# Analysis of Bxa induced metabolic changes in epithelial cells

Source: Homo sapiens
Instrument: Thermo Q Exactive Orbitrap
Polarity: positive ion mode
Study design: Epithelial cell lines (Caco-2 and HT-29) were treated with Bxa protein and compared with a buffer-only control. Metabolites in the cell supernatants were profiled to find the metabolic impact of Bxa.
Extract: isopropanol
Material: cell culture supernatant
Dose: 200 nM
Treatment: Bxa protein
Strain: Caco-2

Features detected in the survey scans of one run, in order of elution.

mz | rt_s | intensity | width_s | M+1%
283.175 | 311 | 1.2e5 | 7 | -
301.205 | 311 | 2.4e4 | 7 | -
419.317 | 311 | 2.0e4 | 7 | -
260.113 | 311 | 2.6e4 | 6 | -
577.539 | 312 | 2.6e4 | 15 | -
305.157 | 312 | 2.5e4 | 5 | -
265.004 | 312 | 2.5e4 | 47 | -
288.281 | 312 | 2.1e4 | 11 | -
328.233 | 312 | 2.0e4 | 6 | -
469.361 | 312 | 1.7e4 | 3 | -
708.512 | 312 | 3.8e4 | 24 | -
226.180 | 312 | 3.4e4 | 33 | -
125.071 | 313 | 2.3e4 | 30 | -
511.372 | 313 | 3.8e4 | 4 | 50
158.118 | 314 | 3.1e4 | 62 | -
160.062 | 314 | 2.4e4 | 4 | -
709.515 | 314 | 1.7e4 | 23 | -
318.191 | 314 | 2.2e4 | 19 | -
229.199 | 314 | 2.2e4 | 31 | -
214.084 | 314 | 2.0e4 | 6 | -
80.948 | 314 | 1.7e4 | 22 | -
233.063 | 314 | 6.8e4 | 9 | 8
244.191 | 314 | 3.8e4 | 30 | -
368.095 | 314 | 3.7e4 | 3 | 27
483.409 | 315 | 2.1e4 | 47 | -
228.196 | 315 | 1.4e5 | 40 | -
384.115 | 315 | 5.7e4 | 8 | -
273.254 | 315 | 2.9e4 | 27 | -
466.317 | 316 | 3.0e4 | 5 | 31
166.097 | 316 | 2.0e4 | 44 | -
374.171 | 316 | 4.5e4 | 29 | -
288.299 | 316 | 2.1e4 | 5 | -
391.285 | 316 | 2.7e4 | 61 | -
212.103 | 316 | 1.7e4 | 6 | -
455.346 | 317 | 2.1e4 | 4 | 52
576.535 | 317 | 6.3e4 | 18 | -
271.093 | 317 | 3.2e4 | 5 | -
139.988 | 318 | 2.2e4 | 15 | -
288.280 | 318 | 2.2e4 | 6 | -
257.113 | 318 | 1.2e5 | 5 | -
